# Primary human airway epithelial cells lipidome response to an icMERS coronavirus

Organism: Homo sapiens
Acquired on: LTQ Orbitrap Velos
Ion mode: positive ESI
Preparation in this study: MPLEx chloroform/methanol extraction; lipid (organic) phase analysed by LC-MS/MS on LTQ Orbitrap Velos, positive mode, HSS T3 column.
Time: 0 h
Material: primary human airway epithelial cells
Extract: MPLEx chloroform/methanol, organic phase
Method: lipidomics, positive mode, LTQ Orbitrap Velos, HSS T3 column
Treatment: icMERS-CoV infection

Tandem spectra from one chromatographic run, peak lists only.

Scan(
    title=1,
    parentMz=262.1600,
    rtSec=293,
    peakList={164.9296: 999, 104.9917: 706, 140.1430: 520, 150.0637: 506, 160.0057: 452, 209.9543: 398, 129.0777: 370}
)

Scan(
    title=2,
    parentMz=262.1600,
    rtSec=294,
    peakList={227.0952: 999, 245.1820: 914, 244.2129: 642, 113.1526: 279, 126.9913: 186, 99.0866: 172, 247.2982: 123, 185.0792: 111, 140.0096: 110, 199.2221: 97, 206.2267: 88, 220.1988: 79, 115.0831: 74, 234.0577: 69, 167.0123: 61, 216.1931: 60, 218.1642: 59, 143.1132: 56}
)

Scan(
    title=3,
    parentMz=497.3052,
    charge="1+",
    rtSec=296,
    peakList={479.1728: 999, 421.2901: 475, 439.2386: 334, 409.2642: 278, 436.9681: 218, 480.2064: 192, 397.2377: 170, 267.0568: 126, 423.2982: 107, 172.9830: 87, 317.2738: 83, 453.1225: 82, 327.3122: 81, 377.1834: 81, 467.1673: 79, 276.9519: 78, 139.0616: 77, 462.1136: 77}
)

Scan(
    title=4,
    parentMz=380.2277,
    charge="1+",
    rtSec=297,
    peakList={363.2212: 999, 321.1489: 467, 323.1497: 136, 364.3434: 126, 307.2011: 123, 303.2096: 105, 349.1954: 99, 209.1210: 93, 141.0204: 92, 345.2557: 89, 335.3613: 87, 249.1398: 84, 267.1412: 81, 293.2461: 80, 233.2040: 74, 337.3274: 68, 251.0564: 63, 263.2904: 57}
)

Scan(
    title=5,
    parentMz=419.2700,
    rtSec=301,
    peakList={401.1672: 999, 345.2610: 739, 275.1983: 509, 213.1125: 389, 255.2065: 387, 127.1296: 377, 359.1933: 373, 271.1945: 281, 402.2836: 258, 269.2290: 249, 327.3106: 247, 293.2845: 191, 299.2542: 188, 383.4218: 186, 361.2523: 165, 197.1095: 159, 287.2278: 148, 85.0483: 144}
)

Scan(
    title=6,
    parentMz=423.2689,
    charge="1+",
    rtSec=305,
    peakList={405.2556: 999, 347.1880: 971, 365.3773: 444, 213.1907: 245, 391.3806: 145, 363.2438: 140, 329.3264: 128, 215.1226: 126, 307.2528: 100, 311.3698: 97, 306.2454: 90, 235.2649: 87, 349.2709: 85, 406.2569: 71, 335.3143: 69, 321.2160: 68, 291.3369: 68, 303.2962: 65}
)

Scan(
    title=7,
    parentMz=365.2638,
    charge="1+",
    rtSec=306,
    peakList={347.2068: 999, 307.2320: 297, 305.2068: 128, 338.4101: 124, 348.2888: 114, 319.2498: 90, 123.1127: 86, 330.3173: 83, 99.0925: 77, 321.2654: 77, 277.1473: 76, 263.1683: 73, 293.2747: 65, 303.2521: 62, 271.2280: 61, 329.2984: 57, 113.1479: 56, 324.3038: 55}
)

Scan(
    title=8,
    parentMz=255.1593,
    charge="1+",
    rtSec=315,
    peakList={237.1570: 999, 195.0967: 786, 138.0799: 198, 219.1664: 159, 123.0506: 118, 209.1862: 106, 238.1440: 94, 236.2386: 92, 156.1833: 86, 222.1727: 76, 197.2097: 74, 199.1179: 74, 137.1382: 46, 177.1662: 46, 74.0860: 46, 155.0542: 45, 167.0759: 39, 227.0937: 38}
)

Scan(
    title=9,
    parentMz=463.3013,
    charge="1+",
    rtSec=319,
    peakList={446.2731: 999, 445.2571: 557, 405.3429: 202, 419.3508: 154, 403.1844: 151, 387.3547: 137, 385.3152: 116, 428.3001: 107, 401.0967: 79, 351.3942: 76, 400.2622: 76, 331.3313: 75, 197.1270: 66, 362.2130: 63, 313.3703: 62, 427.1936: 60, 253.2083: 56, 343.0742: 53}
)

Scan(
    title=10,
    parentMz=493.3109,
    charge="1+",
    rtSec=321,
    peakList={475.2198: 999, 419.2679: 366, 476.2354: 348, 433.2631: 320, 461.2785: 239, 435.2985: 223, 399.2808: 212, 365.3192: 176, 459.3154: 133, 449.1064: 115, 343.3361: 115, 395.3466: 107, 447.3438: 89, 379.2080: 81, 434.2837: 77, 277.2769: 75, 303.1238: 73, 355.3770: 69}
)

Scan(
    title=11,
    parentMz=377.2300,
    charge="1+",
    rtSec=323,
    peakList={359.1866: 999, 360.2302: 277, 342.3349: 190, 317.1299: 183, 314.2431: 112, 331.2259: 99, 165.1654: 98, 197.1128: 96, 211.1587: 91, 333.2280: 87, 319.1857: 81, 334.8759: 73, 205.0586: 73, 219.1366: 71, 303.1663: 60, 112.9633: 55, 289.1651: 54, 332.1756: 52}
)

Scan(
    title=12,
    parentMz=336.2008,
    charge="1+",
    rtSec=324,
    peakList={318.2109: 999, 319.3386: 438, 300.3488: 175, 114.9504: 154, 123.1142: 149, 295.0713: 116, 301.1690: 114, 245.1581: 97, 260.1519: 96, 113.1060: 87, 273.2846: 75, 276.1016: 70, 140.1865: 67, 98.8787: 65, 308.1621: 63, 261.2640: 63, 137.1005: 57, 111.1464: 55}
)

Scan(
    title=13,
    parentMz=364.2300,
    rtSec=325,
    peakList={113.0596: 999, 97.0647: 662, 346.1985: 546, 149.0231: 516, 99.0436: 453, 115.0759: 431, 224.2375: 323, 249.8841: 317, 149.9486: 316, 106.9080: 308, 140.0397: 303, 264.2274: 300, 160.0893: 297, 100.1115: 292, 295.1512: 274, 202.9451: 272, 127.1300: 266, 271.1914: 259}
)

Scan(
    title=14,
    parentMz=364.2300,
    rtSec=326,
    peakList={346.1905: 999, 347.2442: 498, 329.1345: 289, 113.0691: 231, 247.0195: 204, 248.0879: 201, 301.1776: 197, 304.0994: 167, 97.0617: 142, 323.0320: 132, 157.0889: 124, 123.0464: 120, 348.2703: 119, 319.0908: 118, 328.1587: 112, 290.2012: 103, 283.1076: 85, 306.1978: 85}
)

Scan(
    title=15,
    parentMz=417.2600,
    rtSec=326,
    peakList={329.1564: 999, 123.0414: 908, 197.0779: 714, 255.1190: 628, 211.0936: 620, 181.0832: 510, 195.0987: 366, 137.0571: 309, 269.1379: 280, 197.1159: 222, 183.0628: 205, 155.0669: 203, 179.1024: 199, 255.1517: 181, 209.1139: 158, 225.1090: 148, 237.1050: 144, 338.7036: 139}
)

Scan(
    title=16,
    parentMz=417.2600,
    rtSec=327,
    peakList={399.3784: 999, 329.1793: 676, 400.3444: 572, 357.0839: 324, 255.1667: 298, 359.2986: 242, 287.2014: 233, 269.2647: 224, 382.3581: 208, 285.1576: 199, 271.2111: 196, 181.1198: 178, 211.1505: 177, 123.0196: 171, 327.1756: 160, 371.3015: 158, 343.3137: 139, 375.8880: 134}
)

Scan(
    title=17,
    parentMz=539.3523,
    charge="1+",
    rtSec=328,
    peakList={522.2380: 999, 463.2177: 717, 215.1189: 528, 445.2300: 396, 506.2858: 374, 521.4563: 346, 481.3745: 234, 181.0934: 220, 123.0502: 155, 411.4377: 106, 157.1234: 101, 283.0678: 99, 409.3768: 95, 282.1112: 85, 479.1970: 70, 284.1017: 66, 399.2072: 64, 351.4088: 43}
)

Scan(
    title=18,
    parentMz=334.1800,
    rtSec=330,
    peakList={317.1280: 999, 316.2142: 564, 299.2073: 260, 101.1307: 234, 171.1037: 222, 169.1367: 213, 97.0043: 210, 113.0734: 156, 149.1464: 152, 204.1319: 128, 99.0692: 128, 315.3653: 126, 109.1415: 117, 274.0995: 114, 187.1204: 112, 167.1965: 109, 155.1880: 96, 292.9701: 94}
)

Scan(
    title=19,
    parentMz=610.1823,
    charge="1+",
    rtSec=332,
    peakList={355.0692: 999, 285.0089: 300, 221.0839: 237, 299.0609: 222, 149.0446: 163, 239.0946: 162, 281.0506: 129, 418.9939: 91, 415.0355: 86, 400.9836: 81, 167.0551: 59, 344.9754: 54, 225.0424: 24}
)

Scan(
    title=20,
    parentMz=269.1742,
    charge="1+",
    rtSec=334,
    peakList={209.1532: 999, 165.1635: 964, 123.1166: 625, 163.1478: 590, 251.1636: 586, 109.1011: 552, 233.1533: 479, 153.0908: 474, 205.1583: 429, 181.0857: 418, 139.0751: 349, 95.0854: 345, 137.0959: 302, 135.0802: 273, 167.1065: 209, 107.0855: 206, 181.1582: 199, 121.1010: 196}
)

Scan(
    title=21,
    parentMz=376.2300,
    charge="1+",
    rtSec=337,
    peakList={359.2057: 999, 341.2105: 567, 358.1308: 563, 316.1202: 190, 313.2890: 174, 157.0797: 140, 299.0890: 128, 113.1031: 121, 255.1804: 116, 169.1307: 113, 317.3031: 109, 332.2973: 96, 97.0522: 85, 99.0657: 84, 155.1294: 78, 111.0448: 77, 367.9360: 75, 246.2488: 67}
)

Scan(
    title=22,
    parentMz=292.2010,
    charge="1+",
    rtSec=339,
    peakList={274.3404: 999, 275.2451: 825, 209.1923: 484, 131.0602: 184, 232.2776: 160, 250.1713: 123, 218.1860: 113, 164.1617: 100, 246.1967: 82, 236.2590: 73, 264.2174: 73, 235.2241: 70, 276.0710: 65, 70.1045: 64, 113.0974: 61, 257.3046: 60, 124.1650: 51, 101.1086: 49}
)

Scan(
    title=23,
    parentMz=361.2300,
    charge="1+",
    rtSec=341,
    peakList={344.1384: 999, 343.1812: 981, 326.2357: 305, 319.3264: 232, 325.2022: 228, 315.3180: 199, 300.9300: 165, 273.2453: 156, 303.2487: 153, 233.2087: 136, 197.1000: 120, 269.1985: 116, 287.1778: 100, 179.2314: 93, 213.1733: 91, 231.1543: 87, 259.1306: 86, 316.2835: 85}
)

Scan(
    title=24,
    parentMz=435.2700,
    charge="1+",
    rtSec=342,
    peakList={417.3059: 999, 418.3306: 261, 377.2628: 234, 323.0060: 200, 375.2557: 161, 361.3509: 127, 320.7874: 117, 269.1477: 100, 426.1446: 89, 265.2025: 73, 337.3347: 70, 336.3261: 70, 347.2228: 69, 211.0891: 64, 292.2512: 63, 391.0547: 63, 389.2628: 61, 393.3965: 56}
)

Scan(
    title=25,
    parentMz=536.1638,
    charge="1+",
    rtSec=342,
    peakList={299.0611: 999, 281.0506: 491, 149.0446: 423, 415.0357: 403, 344.9757: 200, 167.0552: 185, 359.0278: 135, 223.0632: 102, 221.0840: 93, 341.0170: 63, 239.0941: 60, 225.0425: 27, 503.1059: 24, 355.0701: 23, 326.9656: 21}
)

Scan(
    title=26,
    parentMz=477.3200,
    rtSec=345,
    peakList={459.3300: 999, 460.3484: 958, 419.3853: 468, 403.2754: 304, 433.3182: 238, 255.1852: 214, 329.2526: 212, 445.4071: 208, 383.1926: 193, 401.3018: 186, 417.3068: 182, 345.2342: 130, 379.3511: 130, 441.5156: 125, 211.1219: 123, 287.2569: 122, 271.2523: 121, 229.1966: 117}
)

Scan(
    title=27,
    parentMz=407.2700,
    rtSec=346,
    peakList={305.2548: 999, 389.2325: 939, 304.2121: 690, 292.2381: 315, 347.1731: 282, 88.0993: 189, 349.2411: 169, 116.1441: 151, 390.2782: 146, 334.3174: 98, 372.2160: 97, 348.2729: 97, 320.2912: 97, 319.2070: 94, 379.2908: 74, 388.3295: 73, 333.1364: 72, 331.3546: 68}
)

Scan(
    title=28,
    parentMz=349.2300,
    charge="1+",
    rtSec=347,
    peakList={331.3005: 999, 289.1882: 210, 305.2323: 181, 313.3280: 163, 292.2747: 137, 291.2418: 102, 247.0533: 101, 303.1781: 90, 261.2485: 90, 307.1770: 88, 233.2185: 88, 306.0544: 83, 251.0271: 78, 314.3752: 75, 332.1976: 75, 308.1667: 69, 149.0815: 68, 185.1252: 62}
)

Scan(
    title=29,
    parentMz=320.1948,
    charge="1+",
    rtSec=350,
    peakList={302.2346: 999, 303.1859: 849, 237.2345: 256, 301.3574: 160, 285.2661: 139, 246.1323: 128, 157.0336: 97, 125.1199: 93, 276.1716: 87, 260.2399: 84, 195.1186: 83, 227.2889: 83, 123.1216: 77, 261.2877: 68, 101.0612: 65, 115.1326: 65, 143.1436: 64, 245.0894: 63}
)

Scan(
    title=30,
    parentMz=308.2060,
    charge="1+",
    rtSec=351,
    peakList={290.2121: 999, 291.2843: 317, 280.3344: 192, 250.1913: 137, 248.1928: 109, 231.1173: 99, 234.0708: 83, 249.2235: 80, 276.3245: 75, 212.2722: 74, 210.1503: 69, 154.1510: 62, 208.1830: 57, 224.1603: 55, 275.1888: 46, 257.1425: 45, 264.1391: 44, 211.1542: 43}
)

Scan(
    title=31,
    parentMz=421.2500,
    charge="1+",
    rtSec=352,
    peakList={403.2705: 999, 404.4396: 364, 334.2713: 302, 155.0552: 258, 361.2115: 228, 363.3260: 194, 389.2353: 177, 379.3293: 146, 362.3461: 127, 347.3007: 122, 377.1300: 107, 385.3485: 92, 127.0794: 82, 333.2388: 82, 231.1040: 77, 376.3655: 76, 365.2901: 75, 229.2544: 75}
)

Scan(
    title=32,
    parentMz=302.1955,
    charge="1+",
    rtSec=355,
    peakList={285.1323: 999, 284.2518: 254, 246.2409: 197, 267.0789: 186, 275.3173: 114, 157.0554: 108, 227.1095: 104, 285.7331: 67, 242.2295: 49, 239.1522: 45, 202.0460: 43, 139.0846: 35, 260.2570: 33, 223.1146: 30, 282.8472: 28, 257.2400: 26, 258.9179: 25, 163.1647: 25}
)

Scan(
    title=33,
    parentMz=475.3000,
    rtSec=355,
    peakList={142.1221: 999, 156.1380: 939, 123.0412: 361, 197.0776: 228, 211.0938: 174, 137.0571: 140, 271.1135: 106, 269.1312: 93, 181.0828: 93, 106.9078: 81, 285.1230: 76, 387.2001: 68, 210.1190: 65, 194.8416: 65, 295.9489: 65, 416.6828: 63, 113.0695: 62, 430.2484: 60}
)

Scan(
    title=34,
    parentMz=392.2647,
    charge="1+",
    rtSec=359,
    peakList={374.2948: 999, 375.1966: 685, 148.9742: 360, 357.2039: 334, 280.1676: 288, 112.9982: 282, 279.2157: 231, 329.2393: 220, 150.0091: 174, 99.1125: 169, 167.0701: 164, 293.2652: 152, 373.4596: 147, 334.2025: 128, 262.0113: 128, 332.3106: 124, 292.2661: 124, 341.2229: 107}
)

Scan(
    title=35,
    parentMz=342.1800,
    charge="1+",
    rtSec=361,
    peakList={325.3108: 999, 324.2048: 799, 307.2420: 262, 225.2200: 130, 281.2529: 115, 240.1298: 80, 282.1863: 70, 306.3123: 64, 137.1483: 60, 289.3039: 51, 294.3334: 50, 139.1834: 49, 296.2111: 47, 242.2502: 47, 138.1544: 47, 158.1928: 42, 212.2336: 41, 155.2025: 40}
)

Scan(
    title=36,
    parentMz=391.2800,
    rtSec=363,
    peakList={373.2636: 999, 149.0450: 967, 279.2067: 871, 292.2619: 534, 113.0236: 226, 374.2447: 195, 167.0727: 187, 261.1277: 179, 289.2866: 122, 331.1278: 113, 71.0741: 106, 333.2645: 92, 307.2607: 63, 345.2626: 62, 169.2051: 50, 334.2398: 41, 278.3164: 36, 347.2401: 35}
)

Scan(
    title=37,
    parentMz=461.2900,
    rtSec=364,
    peakList={443.3365: 999, 255.1975: 577, 401.1734: 571, 444.3270: 483, 387.2427: 444, 345.1324: 360, 170.1961: 356, 142.0998: 342, 320.2218: 337, 313.2491: 315, 269.1874: 283, 311.2062: 283, 385.2506: 262, 369.3102: 252, 334.1978: 247, 329.1541: 240, 251.1728: 228, 403.3649: 225}
)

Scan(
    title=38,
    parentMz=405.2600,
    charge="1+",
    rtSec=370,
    peakList={387.2396: 999, 388.1820: 748, 345.0756: 298, 287.1745: 175, 347.0826: 169, 370.2374: 150, 230.9983: 123, 369.2977: 120, 349.3521: 108, 331.1900: 104, 285.2116: 101, 329.1053: 84, 99.1151: 68, 213.1140: 65, 139.0372: 62, 271.1565: 62, 343.0700: 57, 251.1752: 55}
)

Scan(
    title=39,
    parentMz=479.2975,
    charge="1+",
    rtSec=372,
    peakList={461.3652: 999, 160.1094: 394, 142.0396: 303, 320.2240: 205, 392.3139: 182, 334.3593: 127, 391.3346: 99, 421.2798: 92, 419.2305: 83, 444.3267: 79, 462.3789: 74, 403.4093: 61, 460.4127: 45, 292.2423: 43, 417.1548: 42, 443.3067: 35, 405.2494: 34, 365.3086: 32}
)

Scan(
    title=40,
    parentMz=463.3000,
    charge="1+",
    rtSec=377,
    peakList={446.2319: 999, 445.2350: 852, 402.9735: 439, 405.2545: 376, 387.2208: 310, 369.2849: 227, 305.0920: 134, 389.2620: 122, 417.2801: 109, 327.2139: 107, 403.8816: 107, 431.2921: 102, 386.2912: 90, 419.0729: 86, 353.3585: 85, 271.1634: 84, 376.3144: 82, 401.1091: 81}
)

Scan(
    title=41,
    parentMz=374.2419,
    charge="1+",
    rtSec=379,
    peakList={357.2707: 999, 356.1718: 559, 291.2393: 406, 339.2215: 210, 313.9702: 112, 297.2028: 108, 311.2837: 107, 300.2010: 102, 213.1640: 77, 318.2985: 63, 338.3058: 56, 111.0506: 55, 314.9881: 51, 332.6606: 45, 292.0244: 44, 269.2289: 43, 289.2907: 42, 183.1653: 38}
)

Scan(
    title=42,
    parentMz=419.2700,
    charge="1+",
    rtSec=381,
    peakList={320.2831: 999, 401.3009: 729, 374.3130: 696, 100.0993: 365, 402.3402: 216, 359.2985: 196, 127.1414: 160, 317.3197: 144, 275.1562: 143, 361.1260: 142, 384.2881: 140, 373.3328: 131, 345.1889: 112, 363.3148: 102, 293.1772: 92, 383.4030: 79, 335.1747: 72, 321.2390: 65}
)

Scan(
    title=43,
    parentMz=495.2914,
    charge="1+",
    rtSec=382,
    peakList={477.4512: 999, 160.0587: 277, 437.2942: 264, 435.2143: 233, 476.8269: 227, 142.0632: 214, 392.3460: 153, 459.2472: 111, 408.4091: 111, 307.2265: 103, 478.4463: 93, 336.3766: 91, 175.2216: 91, 174.1617: 89, 463.3240: 87, 460.2148: 80, 321.2402: 79, 237.2343: 71}
)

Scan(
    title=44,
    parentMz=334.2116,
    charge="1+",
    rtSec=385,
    peakList={316.2653: 999, 251.1834: 248, 250.2301: 201, 317.2414: 101, 260.2957: 88, 292.2374: 71, 293.1452: 63, 315.3823: 62, 167.0977: 61, 101.1395: 54, 274.1843: 54, 171.0475: 48, 113.0268: 46, 149.1287: 38, 169.0913: 36, 115.1367: 26, 204.2168: 26, 306.2712: 26}
)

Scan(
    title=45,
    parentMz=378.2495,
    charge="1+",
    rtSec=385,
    peakList={360.2270: 999, 292.2011: 399, 332.2320: 75, 277.1537: 40, 286.1540: 23}
)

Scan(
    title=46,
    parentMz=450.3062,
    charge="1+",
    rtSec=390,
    peakList={392.3365: 999, 432.2887: 341, 433.3520: 144, 391.1998: 138, 292.2650: 72, 363.3540: 63, 404.4578: 58, 415.3390: 52, 320.3139: 50, 387.3701: 48, 393.3913: 44, 374.7448: 39, 344.1135: 39, 338.7359: 38, 123.1386: 37, 390.1582: 35, 262.1955: 34, 102.1225: 32}
)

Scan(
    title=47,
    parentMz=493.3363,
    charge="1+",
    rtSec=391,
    peakList={475.3076: 999, 334.2115: 263, 392.3427: 259, 160.1072: 171, 394.3235: 107, 142.1310: 97, 476.1767: 95, 380.3643: 92, 174.2110: 84, 433.2430: 82, 378.3318: 67, 435.3688: 67, 156.2021: 53, 348.3451: 50, 381.4224: 41, 461.4637: 40, 292.3482: 40, 419.3588: 36}
)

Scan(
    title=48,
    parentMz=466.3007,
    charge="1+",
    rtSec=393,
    peakList={448.2799: 999, 449.2557: 910, 419.4494: 477, 408.3828: 352, 392.2631: 129, 406.2971: 105, 393.4031: 90, 407.2232: 84, 365.2612: 72, 353.2597: 68, 431.2824: 58, 174.1855: 56, 369.1483: 56, 293.1724: 56, 379.2890: 50, 339.1637: 46, 422.2695: 45, 415.3432: 45}
)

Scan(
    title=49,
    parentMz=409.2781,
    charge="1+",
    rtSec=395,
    peakList={392.2880: 999, 293.2205: 201, 292.2109: 109, 391.2094: 88, 333.2561: 48, 361.2911: 30, 393.0425: 21, 336.2602: 21}
)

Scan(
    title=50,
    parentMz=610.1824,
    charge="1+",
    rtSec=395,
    peakList={355.0694: 999, 285.0092: 290, 221.0841: 253, 299.0610: 220, 239.0946: 165, 149.0446: 150, 281.0506: 112, 415.0357: 93, 418.9943: 90, 400.9837: 75, 167.0551: 70, 344.9756: 49, 225.0424: 31, 489.0537: 25}
)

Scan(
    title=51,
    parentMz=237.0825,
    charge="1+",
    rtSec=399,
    peakList={219.1610: 999, 195.0260: 725, 115.0787: 159, 179.1095: 91, 177.1031: 67, 195.9706: 48, 191.2198: 46, 161.0869: 44, 109.1202: 29, 154.0971: 28, 163.1817: 27, 123.0729: 26, 181.1219: 26, 193.2322: 24, 103.0518: 21, 135.0572: 21}
)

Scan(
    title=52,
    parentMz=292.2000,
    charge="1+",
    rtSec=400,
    peakList={274.1970: 999, 275.1350: 604, 209.1063: 249, 232.0888: 203, 234.2074: 160, 231.1766: 102, 131.0458: 96, 246.1830: 92, 169.9027: 77, 138.0055: 76, 256.0739: 75, 205.1356: 71, 215.0665: 68, 236.1003: 63, 204.1069: 62, 218.1414: 62, 199.1655: 55, 114.0804: 51}
)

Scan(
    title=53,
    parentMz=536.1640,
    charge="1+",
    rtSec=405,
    peakList={299.0610: 999, 281.0504: 549, 149.0445: 479, 415.0354: 434, 344.9755: 231, 167.0550: 199, 359.0278: 169, 221.0840: 102, 223.0629: 85, 341.0166: 67, 239.0942: 66, 225.0429: 31, 355.0681: 24, 503.1092: 21}
)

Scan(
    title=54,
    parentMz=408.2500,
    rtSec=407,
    peakList={260.1514: 999, 361.2353: 755, 292.2013: 526, 291.1935: 401, 408.2478: 389, 332.2326: 225, 360.2272: 82, 159.0677: 64, 372.2266: 59, 277.1761: 54, 245.1278: 52, 318.1809: 47, 288.1702: 34, 336.1912: 32, 286.1535: 22}
)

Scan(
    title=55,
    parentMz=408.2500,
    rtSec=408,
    peakList={292.2459: 999, 332.2597: 223, 360.2916: 116, 390.3175: 49, 361.2796: 48, 391.3302: 34}
)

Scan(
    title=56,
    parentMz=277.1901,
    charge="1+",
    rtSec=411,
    peakList={259.1532: 999, 205.1433: 193, 221.1924: 190, 219.1617: 172, 203.1368: 143, 217.1706: 136, 231.1507: 130, 149.0903: 118, 241.2930: 86, 235.2115: 81, 165.0777: 77, 181.1248: 67, 260.2663: 67, 249.2116: 64, 155.1623: 62, 189.1062: 60, 113.0786: 57, 177.2241: 53}
)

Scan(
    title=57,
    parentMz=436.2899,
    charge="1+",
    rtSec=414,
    peakList={418.2864: 999, 373.2546: 374, 378.3318: 344, 419.2695: 337, 157.0698: 136, 400.1937: 115, 123.0486: 99, 392.2708: 91, 113.0055: 79, 377.0677: 77, 320.8620: 72, 394.8760: 66, 316.2024: 64, 391.2873: 60, 349.3890: 55, 406.2141: 55, 322.9204: 54, 352.2334: 53}
)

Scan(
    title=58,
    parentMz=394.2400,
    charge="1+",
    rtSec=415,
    peakList={318.2039: 999, 294.2477: 425, 376.3103: 314, 293.2226: 270, 377.3023: 232, 292.1785: 145, 349.3275: 95, 308.2393: 61, 358.2764: 46, 350.3010: 45, 334.3155: 38, 307.2597: 36, 335.3960: 30, 348.3348: 30, 319.2027: 30, 218.2362: 24, 139.0738: 22, 359.2842: 22}
)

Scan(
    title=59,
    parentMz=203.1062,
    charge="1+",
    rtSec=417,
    peakList={143.0283: 999, 185.2086: 582, 155.1747: 444, 175.1568: 150, 147.1610: 110, 113.1371: 97, 133.1668: 67, 156.0825: 65, 145.1727: 57, 171.1357: 55, 112.1314: 54, 95.0904: 48, 121.1011: 36, 175.7874: 31, 81.0412: 27, 119.1139: 27, 133.9148: 27, 125.1491: 25}
)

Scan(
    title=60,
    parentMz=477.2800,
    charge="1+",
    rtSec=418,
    peakList={459.4104: 999, 460.3485: 699, 419.3519: 489, 364.4442: 302, 417.1562: 271, 375.3458: 220, 372.3646: 207, 458.5279: 191, 390.3196: 168, 365.3203: 164, 445.3291: 156, 442.3890: 133, 413.1483: 131, 357.1477: 120, 347.3235: 119, 385.2894: 99, 415.7363: 98, 437.3509: 96}
)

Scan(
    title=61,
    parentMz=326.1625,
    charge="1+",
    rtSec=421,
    peakList={308.2305: 999, 309.1987: 774, 243.1201: 389, 266.1309: 130, 281.1904: 129, 219.0919: 121, 298.2526: 109, 237.1185: 108, 284.1021: 107, 268.2169: 105, 291.1912: 80, 310.2916: 72, 280.1336: 65, 214.1228: 51, 242.2252: 49, 194.1125: 48, 179.1126: 42, 263.2215: 41}
)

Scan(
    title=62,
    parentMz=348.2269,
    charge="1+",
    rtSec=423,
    peakList={330.2610: 999, 331.2155: 298, 265.2314: 208, 264.1689: 159, 313.1531: 119, 274.2228: 103, 292.3209: 78, 293.2151: 66, 113.1122: 57, 247.2184: 51, 306.3731: 45, 304.1415: 40, 302.2983: 31, 180.1705: 30, 127.0623: 30, 271.2291: 29, 320.2612: 28, 136.0407: 28}
)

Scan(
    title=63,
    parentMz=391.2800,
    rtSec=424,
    peakList={149.0195: 999, 279.1694: 861, 373.2441: 621, 261.0548: 228, 374.2897: 216, 167.0626: 191, 289.1842: 183, 331.1860: 104, 333.3568: 87, 307.2363: 56, 355.3670: 50, 292.3239: 47, 347.1992: 39, 277.2567: 38, 278.3381: 36, 329.1956: 35, 280.0167: 32, 318.9423: 28}
)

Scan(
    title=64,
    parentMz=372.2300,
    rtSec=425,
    peakList={288.1939: 999, 354.2075: 764, 355.2366: 685, 289.2154: 81, 327.2107: 76, 270.1205: 65, 337.2492: 54, 260.2850: 40, 256.3167: 33, 309.1620: 31, 259.2685: 30, 356.1324: 27, 295.3004: 25, 356.9727: 25, 298.2782: 24, 326.2765: 21, 241.1178: 21}
)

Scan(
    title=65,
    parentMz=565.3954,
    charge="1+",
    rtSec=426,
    peakList={547.4158: 999, 392.2527: 425, 174.0883: 128, 548.4180: 88, 156.0680: 71, 505.2615: 53, 521.0350: 38, 489.0642: 34, 445.3815: 29, 292.2734: 28, 410.3151: 26, 175.0261: 24}
)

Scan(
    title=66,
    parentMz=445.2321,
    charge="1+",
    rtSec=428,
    peakList={429.1336: 999, 427.2617: 274, 428.2769: 119, 387.1381: 106, 340.9942: 79, 436.8965: 63, 409.1888: 58, 376.2706: 49, 385.3850: 42, 371.1778: 42, 377.2173: 39, 237.1462: 38, 369.3678: 38, 357.2295: 37, 424.2101: 35, 313.2303: 35, 329.2495: 33, 311.1963: 31}
)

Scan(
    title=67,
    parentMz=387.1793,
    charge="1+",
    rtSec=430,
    peakList={105.0679: 999, 281.1172: 468, 127.0633: 155, 263.1042: 135, 369.1891: 122, 265.1472: 96, 119.0162: 74, 145.0218: 51, 233.1058: 45, 97.0648: 39, 137.1433: 39, 370.3000: 31, 109.0466: 28, 245.1057: 27}
)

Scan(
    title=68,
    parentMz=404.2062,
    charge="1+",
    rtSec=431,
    peakList={99.0439: 999, 97.0646: 991, 100.1114: 579, 105.0701: 548, 109.0651: 539, 219.9395: 515, 217.0721: 510, 202.2123: 432, 254.1144: 403}
)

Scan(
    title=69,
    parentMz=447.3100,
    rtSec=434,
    peakList={431.2261: 999, 429.2969: 934, 387.1849: 745, 389.3257: 619, 402.2729: 402, 289.2103: 294, 360.2990: 248, 411.3136: 190, 388.1502: 184, 299.1833: 163, 307.2710: 139, 373.2975: 131, 401.4027: 125, 327.1810: 115, 400.4557: 109, 376.3199: 107, 140.1034: 106, 329.1554: 99}
)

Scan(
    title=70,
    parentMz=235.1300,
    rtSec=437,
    peakList={113.0175: 999, 217.1218: 263, 135.0483: 100, 189.1071: 57, 175.1361: 42, 161.1665: 28, 193.1429: 26, 138.1343: 24}
)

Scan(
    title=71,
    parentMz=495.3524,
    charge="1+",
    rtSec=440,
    peakList={477.2835: 999, 408.3119: 822, 437.3445: 376, 478.1977: 302, 435.3083: 247, 459.4055: 151, 449.2857: 120, 410.4333: 98, 393.1799: 96, 372.3255: 95, 365.3918: 92, 405.3875: 85, 377.3086: 84, 350.3542: 79, 434.2479: 77, 209.1642: 73, 421.1384: 67, 381.0706: 66}
)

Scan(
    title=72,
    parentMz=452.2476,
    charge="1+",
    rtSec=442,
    peakList={435.3382: 999, 434.3016: 955, 389.3539: 563, 394.2361: 454, 393.0555: 319, 392.0252: 304, 376.3382: 293, 354.0650: 244, 113.0054: 215, 97.1332: 166, 322.3786: 158, 99.0691: 155, 336.8790: 153, 418.3305: 127, 157.1260: 125, 407.3009: 124, 125.0868: 116, 416.7339: 109}
)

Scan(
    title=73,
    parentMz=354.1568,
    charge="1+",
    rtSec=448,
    peakList={336.2214: 999, 337.2785: 907, 103.1003: 868, 175.1825: 644, 335.3753: 171, 294.2113: 116, 296.2481: 110, 271.1278: 91, 279.2080: 89, 165.1521: 85, 318.2851: 82, 322.2900: 78, 251.2590: 77, 319.2508: 77, 222.1398: 77, 295.2880: 66, 280.1654: 57, 270.2044: 53}
)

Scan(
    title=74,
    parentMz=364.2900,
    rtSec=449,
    peakList={318.1804: 999, 280.1632: 579, 336.1899: 498, 281.0443: 354, 346.2513: 303, 346.2034: 253, 149.0225: 211, 277.1884: 194, 334.9498: 191, 152.0565: 190, 204.9458: 183, 355.6675: 175, 110.8493: 154}
)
